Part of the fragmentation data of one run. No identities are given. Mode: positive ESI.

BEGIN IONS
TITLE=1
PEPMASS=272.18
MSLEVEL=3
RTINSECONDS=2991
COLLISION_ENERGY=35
145.045 3
146.042 5
146.973 10
148.955 18
150.057 19
151.017 4
152.909 42
154.046 21
155.035 4
158.962 4
160.113 5
198.159 4
215.029 24
216.076 100
217.123 23
226.136 11
230.100 4
244.016 45
244.962 10
254.123 34
255.067 4
END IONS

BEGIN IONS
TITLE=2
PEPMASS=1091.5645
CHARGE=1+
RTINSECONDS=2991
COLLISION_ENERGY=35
324.844 14
385.159 15
397.443 37
436.914 18
475.012 17
486.942 15
493.284 5
571.220 9
573.083 15
595.272 26
637.119 19
657.064 16
679.396 10
691.097 9
798.897 68
838.859 33
841.734 17
842.952 92
844.131 13
884.790 6
907.183 16
943.576 19
961.208 6
987.175 17
1005.025 100
1045.338 47
1072.832 40
END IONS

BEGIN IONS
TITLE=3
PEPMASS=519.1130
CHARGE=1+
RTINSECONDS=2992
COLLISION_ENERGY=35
271.099 40
272.087 53
273.058 100
315.076 10
339.123 5
381.151 7
383.132 3
434.065 4
485.092 12
503.119 18
END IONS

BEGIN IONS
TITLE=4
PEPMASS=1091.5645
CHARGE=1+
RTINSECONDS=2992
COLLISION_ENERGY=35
356.859 20
427.186 19
480.156 21
487.154 23
572.828 11
573.924 63
590.316 41
594.160 15
638.265 16
686.073 23
710.251 23
733.952 39
736.074 32
769.978 10
800.258 31
824.759 21
842.176 16
843.165 19
844.129 100
886.477 31
920.372 10
944.323 39
959.171 46
961.918 64
970.720 67
1004.277 55
1006.148 92
1029.857 21
1048.258 39
1054.930 51
1070.758 35
1073.893 19
1074.885 8
END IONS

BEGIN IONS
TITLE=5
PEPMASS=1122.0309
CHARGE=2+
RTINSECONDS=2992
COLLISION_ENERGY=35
900.479 9
909.455 12
987.427 11
990.155 10
991.100 23
999.817 62
1004.369 23
1029.374 11
1047.684 54
1056.429 100
1104.111 13
1214.432 11
1239.526 28
1343.433 15
1410.568 9
1672.714 8
1768.689 12
1835.720 24
1844.257 21
1881.734 12
1913.199 33
1915.090 13
1917.747 15
1919.436 22
1937.325 34
1942.092 9
1953.644 9
1962.184 47
1968.777 12
1972.729 42
1976.601 14
1983.830 11
1986.644 22
1988.872 28
1990.708 25
1998.801 28
END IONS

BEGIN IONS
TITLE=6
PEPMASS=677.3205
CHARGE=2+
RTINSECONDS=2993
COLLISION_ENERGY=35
251.956 10
289.202 17
307.413 31
425.626 21
432.952 54
451.057 17
467.222 14
476.172 26
484.632 18
515.455 100
547.684 27
565.906 39
579.860 21
595.046 12
595.956 25
611.744 22
633.095 13
636.467 28
642.922 28
644.647 24
645.561 21
658.533 72
659.235 32
673.239 21
747.371 34
808.995 64
829.585 12
836.199 63
878.937 45
901.325 54
909.180 12
959.828 17
997.365 10
1012.766 19
1028.211 19
1074.882 28
END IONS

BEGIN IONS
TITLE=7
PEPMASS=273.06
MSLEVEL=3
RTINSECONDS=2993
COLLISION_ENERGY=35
121.040 5
147.048 11
152.905 100
179.006 25
END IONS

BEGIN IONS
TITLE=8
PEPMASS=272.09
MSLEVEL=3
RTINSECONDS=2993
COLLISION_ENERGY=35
146.984 3
148.987 15
149.991 21
152.969 26
153.945 29
155.043 5
159.194 4
160.190 5
174.001 3
187.822 5
204.053 5
215.182 22
216.118 100
217.153 8
226.231 12
229.107 5
244.081 21
253.581 4
254.206 36
END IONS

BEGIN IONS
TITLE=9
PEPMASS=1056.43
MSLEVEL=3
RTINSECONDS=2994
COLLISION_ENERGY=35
413.259 23
472.687 32
495.055 35
638.144 42
868.321 37
869.302 17
890.291 10
909.248 33
982.933 100
995.623 9
END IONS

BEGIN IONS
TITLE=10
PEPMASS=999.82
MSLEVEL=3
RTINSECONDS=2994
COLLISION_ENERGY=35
833.627 100
839.807 31
END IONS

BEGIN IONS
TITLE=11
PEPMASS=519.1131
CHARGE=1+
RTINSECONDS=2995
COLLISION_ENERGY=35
271.133 44
272.184 66
273.095 100
297.170 5
315.074 10
339.116 6
381.166 7
383.048 3
434.084 5
485.112 10
503.164 23
END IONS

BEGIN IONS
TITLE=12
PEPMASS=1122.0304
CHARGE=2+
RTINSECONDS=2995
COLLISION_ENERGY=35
900.460 13
909.359 10
982.325 5
987.250 10
990.292 17
991.163 32
999.876 40
1004.469 17
1029.438 7
1034.102 5
1038.851 11
1047.599 70
1056.375 100
1104.396 15
1214.362 9
1239.659 21
1343.069 5
1343.669 17
1410.491 6
1457.622 9
1653.989 6
1672.811 10
1768.679 15
1817.543 5
1835.691 21
1881.421 6
1910.207 7
1938.875 11
1942.056 19
1965.528 5
1976.753 6
1977.442 13
1982.530 7
1987.384 8
1996.211 100
1998.906 17
END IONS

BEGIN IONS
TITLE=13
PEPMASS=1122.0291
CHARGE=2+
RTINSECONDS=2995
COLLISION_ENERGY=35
1878.966 5
1908.965 3
1919.095 4
1932.583 5
1943.552 4
1976.361 5
1981.287 100
1982.450 6
1988.360 23
1995.492 5
1997.589 5
1998.969 7
END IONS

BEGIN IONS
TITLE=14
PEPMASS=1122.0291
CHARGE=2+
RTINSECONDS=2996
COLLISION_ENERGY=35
900.410 7
909.778 9
918.751 7
986.125 6
987.372 9
990.681 8
991.406 17
992.027 5
1000.129 53
1004.415 8
1038.624 4
1047.791 36
1048.453 8
1056.769 100
1104.223 6
1104.881 8
1239.609 17
1240.565 9
1343.498 9
1344.635 7
1410.630 4
1458.330 5
1769.542 6
1835.781 9
1836.831 15
1928.622 6
1948.318 5
1951.310 6
1956.870 5
1968.752 10
1980.522 9
1987.538 21
1988.581 7
1990.185 23
1998.604 6
1999.733 11
END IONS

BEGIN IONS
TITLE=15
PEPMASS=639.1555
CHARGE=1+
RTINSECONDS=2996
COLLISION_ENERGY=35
207.241 29
245.129 15
319.274 29
347.118 12
426.018 10
433.366 9
439.530 18
476.304 17
477.339 13
492.464 11
494.336 31
517.846 29
535.810 31
541.297 29
552.413 15
558.311 22
567.996 15
571.596 17
576.367 17
586.072 26
594.337 33
602.990 18
604.592 6
607.320 66
620.194 12
620.949 100
END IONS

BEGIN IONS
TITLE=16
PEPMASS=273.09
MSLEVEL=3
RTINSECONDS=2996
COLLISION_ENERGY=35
121.002 7
146.916 11
152.901 100
179.015 28
END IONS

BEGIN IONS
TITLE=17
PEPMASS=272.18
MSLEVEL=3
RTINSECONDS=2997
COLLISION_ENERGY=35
106.560 10
145.130 6
145.756 5
146.997 18
148.989 20
150.040 18
152.941 58
154.000 43
155.046 8
159.848 7
188.063 4
198.107 4
215.996 100
217.124 23
226.175 22
229.021 5
230.300 5
244.115 34
245.302 3
252.838 8
254.043 26
255.136 13
END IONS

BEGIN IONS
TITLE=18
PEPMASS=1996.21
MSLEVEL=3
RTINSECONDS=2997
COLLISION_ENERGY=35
1155.867 8
1679.336 24
1847.458 22
1859.273 20
1866.937 15
1885.849 18
1887.590 7
1904.353 14
1908.808 34
1914.631 20
1917.190 94
1920.727 11
1922.988 32
1930.855 68
1941.723 98
1944.940 34
1946.684 8
1950.060 92
1954.355 52
1959.031 16
1962.221 10
1963.900 13
1965.167 96
1969.413 15
1972.447 76
1973.307 8
1974.243 15
1979.232 7
1981.308 34
1984.327 84
1985.452 87
1986.318 7
1989.106 100
1990.388 70
1992.973 41
1993.681 29
END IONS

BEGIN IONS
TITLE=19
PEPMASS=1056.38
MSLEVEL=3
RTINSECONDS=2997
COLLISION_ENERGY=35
347.626 12
437.090 23
711.802 90
816.433 14
965.293 35
977.313 90
1031.609 50
1038.714 100
END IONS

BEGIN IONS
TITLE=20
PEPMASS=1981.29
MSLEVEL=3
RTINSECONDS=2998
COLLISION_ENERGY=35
1772.770 10
1793.438 11
1800.375 3
1805.652 9
1806.462 33
1835.255 4
1847.852 5
1851.504 97
1896.686 6
1898.897 15
1903.130 8
1904.503 4
1913.000 4
1918.056 7
1922.787 3
1931.667 8
1936.108 5
1936.816 4
1945.698 100
1946.840 19
1948.159 16
1949.158 18
1951.002 9
1957.593 7
1960.185 4
1968.921 15
1971.335 6
1973.042 4
1974.552 4
1976.576 46
1977.699 6
1978.355 38
END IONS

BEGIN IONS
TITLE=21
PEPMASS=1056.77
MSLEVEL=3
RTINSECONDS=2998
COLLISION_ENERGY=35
478.962 10
557.511 15
620.335 66
769.597 30
797.767 30
870.375 13
872.379 52
982.936 76
1004.624 100
1022.452 31
1038.976 79
END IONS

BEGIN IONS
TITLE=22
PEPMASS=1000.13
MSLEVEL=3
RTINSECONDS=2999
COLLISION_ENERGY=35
786.466 50
860.831 42
869.541 50
927.792 47
934.461 100
935.513 59
959.886 95
977.553 23
982.556 56
END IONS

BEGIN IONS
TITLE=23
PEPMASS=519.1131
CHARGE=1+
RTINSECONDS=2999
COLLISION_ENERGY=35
271.078 100
433.090 3
END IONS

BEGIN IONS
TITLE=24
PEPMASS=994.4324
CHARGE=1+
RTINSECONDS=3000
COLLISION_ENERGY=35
562.290 3
588.402 7
605.766 4
606.458 8
623.255 3
786.288 3
958.326 5
976.414 100
END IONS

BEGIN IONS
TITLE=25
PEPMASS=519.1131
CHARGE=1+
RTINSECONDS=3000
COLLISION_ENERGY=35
271.071 100
272.062 22
433.014 7
END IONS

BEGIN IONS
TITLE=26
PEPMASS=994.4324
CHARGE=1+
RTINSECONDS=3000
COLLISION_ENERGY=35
562.348 4
588.320 10
606.267 11
623.122 5
786.266 4
958.287 5
976.353 100
977.426 14
END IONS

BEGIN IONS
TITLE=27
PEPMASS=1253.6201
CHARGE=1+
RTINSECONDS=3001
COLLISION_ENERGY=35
359.386 20
372.319 27
495.489 12
717.160 39
823.075 100
895.421 30
940.376 22
960.926 22
975.259 91
988.377 17
1042.927 18
1043.636 12
1113.393 30
1132.825 83
1140.693 10
1141.375 35
1203.692 41
1239.300 26
1241.427 23
END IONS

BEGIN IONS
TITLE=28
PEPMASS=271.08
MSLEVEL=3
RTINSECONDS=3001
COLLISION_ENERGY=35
132.801 3
145.029 10
148.990 39
153.023 62
159.013 10
181.002 3
187.016 4
197.135 8
215.123 100
225.086 8
227.261 6
229.088 4
242.513 4
243.136 76
253.117 44
END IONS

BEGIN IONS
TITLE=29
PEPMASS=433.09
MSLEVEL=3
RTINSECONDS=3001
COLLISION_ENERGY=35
271.159 100
END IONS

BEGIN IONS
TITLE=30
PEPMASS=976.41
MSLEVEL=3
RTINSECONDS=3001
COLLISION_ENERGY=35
384.110 4
542.318 11
544.369 19
560.404 13
588.325 100
605.481 22
606.520 6
633.267 3
714.278 3
722.284 4
730.484 6
750.768 3
768.265 23
813.401 6
930.430 16
948.388 35
958.428 17
END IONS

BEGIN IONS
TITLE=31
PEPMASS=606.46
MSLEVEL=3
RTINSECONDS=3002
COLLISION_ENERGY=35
188.161 3
205.181 13
211.154 4
265.000 4
314.224 6
342.019 18
402.130 9
505.165 18
505.785 4
534.827 4
542.314 8
544.206 7
560.254 8
562.318 11
578.274 15
588.368 100
END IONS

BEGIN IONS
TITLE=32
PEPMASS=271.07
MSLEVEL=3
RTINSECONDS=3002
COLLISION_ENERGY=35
121.030 3
145.061 6
148.961 30
152.900 63
158.990 9
168.986 3
187.073 6
197.061 4
203.107 5
215.121 100
216.164 8
225.175 11
229.056 5
243.135 47
253.102 28
254.155 6
END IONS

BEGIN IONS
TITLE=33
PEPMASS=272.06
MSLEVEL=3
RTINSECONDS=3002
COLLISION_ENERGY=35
120.864 4
145.972 4
148.871 20
149.933 16
153.036 35
153.994 21
160.208 11
188.077 10
197.987 4
215.090 27
216.021 100
226.007 18
230.102 4
243.951 49
254.140 46
END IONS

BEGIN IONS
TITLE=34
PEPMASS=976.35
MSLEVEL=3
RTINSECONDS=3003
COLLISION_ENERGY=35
384.265 5
542.317 9
544.331 16
559.821 3
560.510 9
588.293 100
605.297 24
714.335 3
768.423 33
813.297 4
930.398 18
948.394 32
958.347 17
END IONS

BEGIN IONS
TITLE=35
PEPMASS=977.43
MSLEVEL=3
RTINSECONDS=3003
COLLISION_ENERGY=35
326.079 4
542.274 12
544.323 21
560.330 16
570.100 4
588.271 100
589.250 11
605.265 29
606.247 5
631.500 4
714.462 6
730.367 4
768.337 48
769.426 6
930.456 18
931.373 8
948.424 27
949.330 11
958.289 14
959.393 13
960.989 4
END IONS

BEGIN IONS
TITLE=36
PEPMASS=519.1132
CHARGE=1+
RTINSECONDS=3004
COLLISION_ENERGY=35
271.068 100
END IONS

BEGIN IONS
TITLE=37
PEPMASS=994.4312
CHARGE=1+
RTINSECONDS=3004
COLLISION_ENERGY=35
588.329 8
606.242 10
623.129 4
786.498 3
958.303 5
976.398 100
END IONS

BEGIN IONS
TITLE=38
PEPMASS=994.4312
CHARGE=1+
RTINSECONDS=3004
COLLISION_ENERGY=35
562.304 3
588.284 9
606.250 11
623.052 7
786.309 5
958.261 4
976.409 100
977.365 31
END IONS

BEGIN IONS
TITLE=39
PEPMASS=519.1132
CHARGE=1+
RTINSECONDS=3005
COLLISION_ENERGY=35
271.089 100
272.094 43
433.040 4
END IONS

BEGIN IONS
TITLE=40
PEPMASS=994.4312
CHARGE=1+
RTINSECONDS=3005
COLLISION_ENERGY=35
588.291 3
589.300 5
606.195 7
607.313 7
787.338 4
959.313 4
977.411 100
978.433 6
END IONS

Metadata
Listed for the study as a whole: food metagenome, blank sample
Instrument: LTQ-FT (Thermo Fisher Scientific)
Sample: organism: food metagenome; food: Tofu
Study: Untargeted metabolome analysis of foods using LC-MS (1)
